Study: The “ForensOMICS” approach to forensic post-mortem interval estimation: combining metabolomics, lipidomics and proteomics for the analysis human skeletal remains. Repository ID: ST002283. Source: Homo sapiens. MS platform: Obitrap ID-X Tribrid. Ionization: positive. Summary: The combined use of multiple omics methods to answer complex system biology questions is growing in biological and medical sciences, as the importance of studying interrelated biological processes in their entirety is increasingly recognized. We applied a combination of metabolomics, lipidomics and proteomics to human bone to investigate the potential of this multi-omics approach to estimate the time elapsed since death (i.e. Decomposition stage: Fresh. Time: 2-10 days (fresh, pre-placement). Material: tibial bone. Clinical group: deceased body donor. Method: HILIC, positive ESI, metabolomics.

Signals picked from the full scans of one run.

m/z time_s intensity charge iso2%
949.719 33 1.4e5 - -
727.023 33 1.3e5 - -
593.086 33 1.2e5 - -
638.971 33 1.2e5 - -
682.997 33 1.1e5 - -
511.326 33 1.1e5 - -
819.508 33 1.1e5 2 -
217.104 33 1.0e5 - -
793.061 33 9.2e4 - -
565.358 33 8.6e4 - -
732.458 33 8.6e4 - -
700.554 33 8.5e4 1 -
651.454 33 8.3e4 3 -
577.867 33 8.2e4 2 -
965.714 33 7.0e4 - -
921.688 33 6.6e4 - -
837.087 33 6.0e4 - -
554.391 33 5.7e4 - -
543.338 33 5.7e4 - -
887.606 33 5.6e4 2 -
622.393 33 5.5e4 - -
600.466 33 4.9e4 - -
401.763 33 4.9e4 - -
945.648 33 4.8e4 2 -
661.485 33 4.3e4 - -
702.211 33 4.3e4 - -
655.078 33 4.2e4 - -
519.375 42 4.0e4 - -
173.462 43 1.4e5 - -
580.929 45 5.1e4 - -
909.619 49 4.5e4 2 -
683.498 49 4.4e4 - -
298.185 49 4.3e4 - -
820.507 49 4.2e4 - -
629.469 51 6.6e4 - -
717.520 52 5.0e4 2 -
607.456 52 4.7e4 - -
695.508 54 5.2e4 - -
173.459 55 2.3e5 - -
708.509 55 1.9e5 1 -
709.944 55 1.6e5 - -
923.634 55 9.7e4 - -
597.749 55 9.0e4 - -
673.494 55 7.3e4 2 -
555.853 55 6.4e4 - -
139.122 55 5.6e4 - -
880.612 55 5.5e4 - -
612.759 55 5.4e4 - -
582.591 55 5.3e4 - -
627.100 55 4.5e4 3 -
528.905 55 4.4e4 - -
416.284 55 6.9e4 - -
600.429 55 4.6e4 - -
173.462 56 1.2e5 - -
494.318 56 6.1e4 - -
598.418 56 4.8e4 - -
173.461 59 2.1e5 - -
841.520 59 6.4e4 - -
821.567 63 1.3e5 - -
372.259 63 1.2e5 - -
328.232 63 1.2e5 - -
611.051 63 9.0e4 - -
640.402 63 5.1e4 - -
946.150 63 4.4e4 - -
326.377 64 2.6e5 - -
534.051 64 1.8e5 - -
599.378 64 1.7e5 - -
775.482 64 1.4e5 2 -
858.598 64 1.3e5 - -
563.735 64 1.3e5 - -
511.326 64 1.2e5 - -
902.124 64 1.1e5 2 -
993.746 64 1.1e5 - -
819.508 64 1.0e5 - -
800.558 64 9.6e4 - -
673.495 64 9.6e4 - -
284.206 64 9.5e4 - -
866.094 64 9.5e4 2 -
445.287 64 9.3e4 - -
612.503 64 9.2e4 - -
524.707 64 9.1e4 - -
797.997 64 8.9e4 - -
598.418 64 8.0e4 - -
422.383 64 7.4e4 - -
563.429 64 7.4e4 - -
626.061 64 7.1e4 - -
613.093 64 6.9e4 - -
464.633 64 6.5e4 - -
585.442 64 6.3e4 - -
950.721 64 6.1e4 - -
666.129 64 6.0e4 - -
740.035 64 5.9e4 - -
240.180 64 5.9e4 - -
906.697 64 5.6e4 - -
392.373 64 5.6e4 - -
629.970 64 5.5e4 - -
466.409 64 5.4e4 - -
378.357 64 5.3e4 - -
661.486 64 5.1e4 - -
888.107 64 5.1e4 - -
